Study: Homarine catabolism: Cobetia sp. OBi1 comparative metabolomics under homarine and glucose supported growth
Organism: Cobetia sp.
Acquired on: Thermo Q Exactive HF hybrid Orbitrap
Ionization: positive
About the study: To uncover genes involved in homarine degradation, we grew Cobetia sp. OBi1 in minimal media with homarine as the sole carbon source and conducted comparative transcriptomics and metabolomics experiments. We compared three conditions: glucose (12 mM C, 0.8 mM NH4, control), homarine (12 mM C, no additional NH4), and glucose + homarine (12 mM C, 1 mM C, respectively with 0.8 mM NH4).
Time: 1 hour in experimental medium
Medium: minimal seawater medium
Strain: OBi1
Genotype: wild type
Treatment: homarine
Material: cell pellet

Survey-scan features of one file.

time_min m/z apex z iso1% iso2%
3.73 144.927 1.0e4 - - -
3.73 526.432 7.3e3 - - -
3.75 211.108 7.4e3 - - -
3.76 298.090 1.2e4 - - -
3.76 239.149 8.3e3 - - -
3.76 312.229 6.9e3 - - -
3.78 186.076 1.5e4 - - -
3.78 127.123 6.9e3 - - -
3.81 140.071 7.9e3 - - -
3.81 371.327 7.3e3 - - -
3.83 316.285 7.8e3 - - -
3.83 185.184 7.5e3 - - -
3.85 285.181 2.0e4 - - -
3.85 258.279 1.4e4 - - -
3.85 237.946 7.7e3 - - -
3.85 132.965 7.4e3 - - -
3.85 246.170 7.2e3 - - -
3.85 468.389 7.2e3 - - -
3.87 244.191 9.0e3 - - -
3.87 218.154 7.3e3 - - -
3.87 202.144 6.9e3 - - -
3.88 164.101 2.7e4 - - -
3.88 172.097 8.3e3 - - -
3.88 121.101 7.9e3 - - -
3.90 216.171 9.8e3 - - -
3.90 180.121 8.1e3 - - -
3.90 350.326 7.7e3 - - -
3.90 85.068 7.1e3 - - -
3.92 123.081 1.5e4 - - -
3.93 315.301 2.8e4 - - -
3.93 244.264 2.4e4 - - -
3.93 88.022 1.9e4 - - -
3.93 258.170 1.0e4 - - -
3.93 469.938 9.8e3 - - -
3.93 302.196 9.7e3 - - -
3.93 364.233 8.9e3 - - -
3.97 357.098 1.1e4 - - -
4.00 186.222 8.1e3 - - -
4.02 339.088 8.9e3 - - -
4.02 121.076 7.3e3 - - -
4.04 340.268 1.2e4 - - -
4.04 150.077 1.2e4 - - -
4.04 193.044 9.1e3 - - -
4.06 171.186 7.7e3 - - -
4.06 130.123 7.4e3 - - -
4.06 421.335 7.0e3 - - -
4.06 350.326 6.9e3 - - -
4.09 123.081 1.7e4 - - -
4.09 200.237 7.2e3 - - -
4.11 242.100 2.4e4 - - -
4.11 394.353 1.1e4 - - -
4.11 405.135 1.1e4 - - -
4.11 90.055 7.6e3 - - -
4.11 320.207 7.3e3 - - -
4.11 334.223 7.1e3 - - -
4.12 125.082 2.4e4 - - -
4.12 318.028 1.5e4 - - -
4.12 160.097 7.7e3 - - -
4.12 144.102 7.0e3 - - -
4.12 150.091 6.9e3 - - -
4.14 312.040 1.9e4 - - -
4.14 202.217 1.6e4 - - -
4.14 226.082 1.2e4 - - -
4.14 400.244 9.5e3 - - -
4.14 442.869 8.7e3 - - -
4.16 444.867 8.9e3 - - -
4.16 226.211 8.0e3 - - -
4.16 256.264 8.0e3 - - -
4.16 130.065 7.2e3 - - -
4.17 172.884 3.8e4 - - -
4.17 213.910 2.3e4 - - -
4.17 195.959 2.0e4 - - -
4.17 262.238 1.3e4 - - -
4.17 211.108 1.1e4 - - -
4.17 254.937 7.7e3 - - -
4.17 358.234 7.5e3 - - -
4.17 184.097 7.3e3 - - -
4.19 188.858 9.5e3 - - -
4.21 85.068 7.5e3 - - -
4.21 174.185 7.1e3 - - -
4.24 219.035 3.9e4 - - -
4.24 520.355 2.2e4 - - -
4.24 123.081 1.6e4 - - -
4.24 183.169 9.5e3 - - -
4.26 94.053 1.5e4 - - -
4.29 558.904 1.3e4 - - -
4.29 150.027 9.7e3 - - -
4.29 108.058 7.8e3 - - -
4.29 148.097 6.9e3 - - -
4.31 288.253 1.2e4 - - -
4.31 198.097 1.0e4 - - -
4.31 304.175 6.9e3 - - -
4.33 123.080 1.5e4 - - -
4.33 316.321 7.7e3 - - -
4.33 413.965 6.9e3 - - -
4.34 650.816 2.6e4 - - -
4.34 887.667 2.2e4 - - -
4.34 137.059 1.9e4 - - -
4.34 747.684 1.5e4 - - -
4.34 192.052 1.2e4 - - -
4.34 360.938 1.1e4 - - -
4.34 632.914 9.2e3 - - -
4.36 795.755 7.3e4 - - -
4.36 519.000 3.0e4 - - -
4.36 703.842 1.5e4 - - -
4.36 848.780 1.3e4 - - -
4.36 210.058 1.2e4 - - -
4.36 200.128 7.9e3 - - -
4.38 96.056 5.5e4 - - -
4.38 120.056 3.6e4 - - -
4.38 125.082 3.1e4 - - -
4.38 106.065 2.5e4 - - -
4.38 84.056 2.3e4 - - -
4.38 144.081 2.0e4 - - -
4.38 85.051 1.5e4 - - -
4.38 113.046 1.1e4 - - -
4.38 150.091 9.2e3 - - -
4.38 497.745 7.3e3 - - -
4.39 505.877 6.9e4 - - -
4.39 245.026 6.0e4 - - -
4.39 597.790 5.2e4 - - -
4.39 457.806 4.5e4 - - -
4.39 123.080 1.3e4 - - -
4.39 85.040 1.0e4 - - -
4.39 70.041 9.5e3 - - -
4.39 121.051 8.4e3 - - -
4.39 139.087 8.2e3 - - -
4.39 453.848 8.1e3 - - -
4.39 139.075 7.7e3 - - -
4.39 202.144 7.5e3 - - -
4.41 69.045 4.2e4 - - -
4.41 179.999 3.8e4 - - -
4.41 88.087 3.1e4 - - -
4.41 179.064 1.2e4 - - -
4.41 121.040 1.0e4 - - -
4.41 228.232 9.7e3 - - -
4.41 180.102 8.7e3 - - -
4.41 480.882 8.3e3 - - -
4.41 171.186 7.8e3 - - -
4.41 304.285 7.4e3 - - -
4.42 97.051 1.2e4 - - -
4.42 536.165 1.0e4 - - -
4.42 218.212 9.3e3 - - -
4.42 392.288 7.4e3 - - -
4.42 124.112 7.0e3 - - -
4.42 258.243 7.0e3 - - -
4.44 207.124 1.6e4 - - -
4.44 122.060 1.1e4 - - -
4.44 114.128 1.0e4 - - -
4.44 130.065 1.0e4 - - -
4.44 126.078 9.4e3 - - -
4.44 153.102 9.1e3 - - -
4.44 800.710 7.2e3 - - -
4.44 108.057 7.1e3 - - -
4.46 182.165 7.2e4 - - -
4.46 278.212 7.9e3 - - -
4.46 721.507 7.8e3 - - -
4.47 135.097 3.8e4 - - -
4.47 241.155 3.1e4 - - -
4.47 167.107 9.8e3 - - -
4.47 216.095 8.4e3 - - -
4.47 153.091 8.3e3 - - -
4.47 199.144 7.6e3 - - -
4.49 198.149 1.1e4 - - -
4.49 475.297 1.0e4 - - -
4.49 239.149 7.8e3 - - -
4.49 454.070 7.4e3 - - -
4.51 384.157 3.3e4 1 31 -
4.51 128.071 1.8e4 - - -
4.51 140.143 1.5e4 - - -
4.51 493.327 1.3e4 - - -
4.51 120.102 1.2e4 - - -
4.51 150.128 9.4e3 - - -
4.51 108.045 7.6e3 - - -
4.51 452.395 7.5e3 - - -
4.52 377.146 2.9e4 - - -
4.52 156.138 1.2e4 - - -
4.52 336.326 1.0e4 - - -
4.52 158.097 9.4e3 - - -
4.52 136.112 8.4e3 - - -
4.52 136.102 7.8e3 - - -
4.52 263.081 7.2e3 - - -
4.52 229.199 6.9e3 - - -
4.54 232.031 2.2e4 - - -
4.54 312.229 1.3e4 - - -
4.54 171.138 1.2e4 - - -
4.54 142.117 1.1e4 - - -
4.54 160.181 8.2e3 - - -
4.54 186.222 8.1e3 - - -
4.54 127.123 8.1e3 - - -
4.54 212.149 8.0e3 - - -
4.56 681.483 1.7e4 - - -
4.56 67.042 1.3e4 - - -
4.56 243.207 1.2e4 - - -
4.56 166.080 8.2e3 - - -
4.56 183.102 7.4e3 - - -
4.57 123.081 1.5e4 - - -
4.57 269.248 1.5e4 - - -
4.57 168.123 1.1e4 - - -
4.57 260.151 1.1e4 - - -
